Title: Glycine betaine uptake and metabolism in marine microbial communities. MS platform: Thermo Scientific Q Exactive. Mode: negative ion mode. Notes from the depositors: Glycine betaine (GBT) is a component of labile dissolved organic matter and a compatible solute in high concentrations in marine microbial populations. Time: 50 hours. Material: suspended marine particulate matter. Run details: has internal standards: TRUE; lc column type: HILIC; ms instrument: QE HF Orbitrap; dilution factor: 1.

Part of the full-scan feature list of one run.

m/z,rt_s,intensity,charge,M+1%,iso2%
227.8933,769,1.7e5,-,-,-
105.9347,769,1.5e5,-,-,-
101.0344,769,1.2e5,-,-,-
135.9440,770,1.1e5,-,-,-
61.0268,771,3.7e5,-,-,-
97.0395,771,2.1e5,-,-,-
96.0555,771,1.4e5,-,-,-
129.0547,771,8.3e4,-,-,-
95.9789,772,1.4e5,-,-,-
89.0231,773,1.4e5,-,-,-
60.8695,775,7.0e5,-,-,-
120.0556,776,5.6e5,-,-,-
130.0400,776,5.3e5,-,-,-
121.0508,776,5.0e5,-,-,-
118.0399,776,4.3e5,-,-,-
122.0348,776,3.8e5,-,-,-
162.0663,776,3.1e5,-,-,-
149.0459,776,2.2e5,-,-,-
107.0239,776,2.1e5,-,-,-
146.0714,776,1.8e5,-,-,-
61.0043,776,2.7e5,-,-,-
87.0075,776,2.5e5,-,-,-
188.9537,776,1.4e5,-,-,-
116.9333,776,1.0e5,-,-,-
131.0353,777,5.0e5,-,-,-
107.0432,777,3.3e5,-,-,-
173.0824,777,1.4e5,-,-,-
137.0346,777,1.3e5,-,-,-
333.0592,777,1.0e5,-,-,-
140.9645,779,2.9e5,-,-,-
265.9100,779,1.1e5,-,-,-
148.9609,780,2.7e5,-,-,-
115.0389,780,1.4e5,-,-,-
214.9331,780,1.3e5,-,-,-
199.1698,780,1.2e5,-,-,-
415.1459,781,2.8e5,-,-,-
157.0115,781,1.2e5,-,-,-
135.9441,781,9.3e4,-,-,-
65.0133,782,7.4e5,-,-,-
92.0242,782,5.5e5,-,-,-
61.0173,782,4.6e5,-,-,-
108.0191,782,3.2e5,-,-,-
189.0774,782,1.7e5,-,-,-
125.0345,782,1.6e5,-,-,-
162.9591,782,1.5e5,-,-,-
61.0050,783,4.2e5,-,-,-
114.9350,783,2.4e5,-,-,-
98.9656,783,1.4e5,-,-,-
96.0079,783,1.3e5,-,-,-
60.8696,784,6.9e5,-,-,-
246.9298,784,2.4e5,-,-,-
304.9205,784,1.1e5,-,-,-
61.0366,785,1.5e5,-,-,-
256.9108,786,1.6e5,-,-,-
180.9573,787,3.9e5,-,-,-
222.9145,787,2.0e5,-,-,-
141.0004,788,9.9e4,-,-,-
262.9076,788,9.3e4,-,-,-
60.9566,789,3.6e5,-,-,-
172.9760,789,2.3e5,-,-,-
75.9933,789,2.1e5,-,-,-
190.0728,789,1.1e5,-,-,-
122.9664,789,7.9e4,-,-,-
228.9318,790,1.2e5,-,-,-
214.9332,790,1.1e5,-,-,-
280.9055,791,2.0e5,-,-,-
135.9440,791,1.3e5,-,-,-
61.1143,793,9.3e5,-,-,-
60.8696,793,9.0e5,-,-,-
74.0234,793,2.9e5,-,-,-
76.9901,793,2.3e5,-,-,-
132.9832,794,3.0e5,-,-,-
97.0395,794,1.8e5,-,-,-
238.9484,795,2.2e5,-,-,-
171.9905,796,4.5e5,-,-,-
100.9844,798,3.1e5,-,-,-
60.9739,800,1.4e5,-,-,-
227.8980,802,2.3e5,-,-,-
88.0027,803,1.5e5,-,-,-
156.9422,804,3.1e5,-,-,-
61.9984,804,2.2e5,-,-,-
92.0493,804,1.9e5,-,-,-
61.0273,805,3.2e5,-,-,-
76.9687,805,1.9e5,-,-,-
304.9206,805,1.0e5,-,-,-
60.9785,805,2.4e5,-,-,-
215.0737,805,2.2e5,-,-,-
65.0133,806,9.4e5,-,-,-
121.0507,806,7.8e5,-,-,-
92.0241,806,7.7e5,-,-,-
171.0667,806,7.6e5,-,-,-
163.0616,806,7.4e5,-,-,-
157.0509,806,7.1e5,-,-,-
148.0506,806,7.0e5,-,-,-
105.0446,806,6.7e5,-,-,-
68.0129,806,6.1e5,-,-,-
136.0505,806,5.9e5,-,-,-
122.0348,806,5.7e5,-,-,-
134.0348,806,5.4e5,-,-,-
82.0286,806,4.8e5,-,-,-
186.0778,806,4.5e5,-,-,-
162.0663,806,4.5e5,-,-,-
107.0239,806,4.5e5,-,-,-
150.0662,806,4.4e5,-,-,-
147.0666,806,3.9e5,-,-,-
95.0238,806,3.8e5,-,-,-
149.0458,806,3.6e5,-,-,-
110.0347,806,3.4e5,-,-,-
144.0557,806,3.2e5,-,-,-
108.0191,806,3.2e5,-,-,-
198.0779,806,2.6e5,-,-,-
146.0713,806,2.0e5,-,-,-
173.0824,806,1.9e5,-,-,-
137.0345,806,1.7e5,-,-,-
135.0553,810,1.2e5,-,-,-
210.0588,811,2.2e5,-,-,-
60.8695,812,8.5e5,-,-,-
61.0173,812,3.7e5,-,-,-
157.0114,813,1.5e5,-,-,-
72.9919,813,1.2e5,-,-,-
135.9440,813,1.2e5,-,-,-
136.0505,815,5.8e5,-,-,-
560.8751,815,1.5e5,-,-,-
65.0133,816,7.7e5,-,-,-
92.0241,816,5.7e5,-,-,-
148.0506,816,5.7e5,-,-,-
116.9274,816,5.3e5,-,-,-
123.0552,816,4.0e5,-,-,-
81.0445,816,3.8e5,-,-,-
138.0662,816,2.6e5,-,-,-
367.0358,816,2.6e5,-,-,-
99.0188,816,2.6e5,-,-,-
97.0395,816,2.4e5,-,-,-
227.8936,816,2.2e5,-,-,-
76.9867,816,1.9e5,-,-,-
176.9317,816,1.8e5,-,-,-
225.0889,816,1.7e5,-,-,-
158.0464,816,1.3e5,-,-,-
60.9737,818,1.5e5,-,-,-
158.9336,818,1.3e5,-,-,-
162.9588,818,1.1e5,-,-,-
60.9791,819,4.6e5,-,-,-
187.0617,819,1.5e5,-,-,-
141.0003,819,9.6e4,-,-,-
60.9740,819,2.0e5,-,-,-
101.0232,819,1.2e5,-,-,-
164.0456,819,9.6e4,-,-,-
61.0043,820,2.8e5,-,-,-
60.8695,821,8.2e5,-,-,-
142.9721,821,3.7e5,-,-,-
177.0774,821,1.7e5,-,-,-
103.9977,822,3.2e5,-,-,-
138.0186,822,2.4e5,-,-,-
238.9445,823,2.3e5,-,-,-
105.0446,824,7.6e5,-,-,-
232.8741,829,4.9e5,-,-,-
198.9184,829,4.1e5,-,-,-
227.8930,829,3.4e5,-,-,-
95.9509,829,3.1e5,-,-,-
205.1593,829,2.4e5,-,-,-
332.8378,830,2.5e5,-,-,-
96.7140,831,8.8e5,-,-,-
97.2046,831,8.8e5,-,-,-
198.9268,831,2.7e5,-,-,-
195.6284,831,1.5e5,-,-,-
60.9566,832,3.6e5,-,-,-
81.9519,832,3.3e5,-,-,-
314.8767,832,6.1e5,-,-,-
505.8564,832,3.4e5,-,-,-
194.2293,832,2.4e5,-,-,-
100.9589,833,3.9e5,-,-,-
152.9166,834,7.6e5,-,-,-
157.0148,834,7.0e5,-,-,-
218.9048,834,4.8e5,-,-,-
73.0282,834,3.0e5,-,-,-
84.0078,834,3.0e5,-,-,-
412.8315,834,2.6e5,-,-,-
227.8971,835,4.1e5,-,-,-
210.0589,835,2.0e5,-,-,-
61.0037,836,5.5e5,-,-,-
174.9366,836,4.6e5,-,-,-
88.0028,836,3.5e5,-,-,-
103.9976,836,3.2e5,-,-,-
96.9840,836,2.8e5,-,-,-
111.0552,837,2.9e5,-,-,-
227.8929,839,3.7e5,-,-,-
339.9041,839,1.9e5,-,-,-
138.9366,839,1.7e5,-,-,-
218.8936,840,2.8e5,-,-,-
72.0078,840,2.2e5,-,-,-
92.0241,841,4.7e5,-,-,-
138.0662,841,2.4e5,-,-,-
162.0664,841,2.1e5,-,-,-
147.0666,841,2.0e5,-,-,-
213.0729,842,2.3e5,-,-,-
145.0509,843,8.4e5,-,-,-
65.0132,843,5.6e5,-,-,-
131.0352,843,5.0e5,-,-,-
101.0596,843,3.4e5,-,-,-
107.0238,843,3.1e5,-,-,-
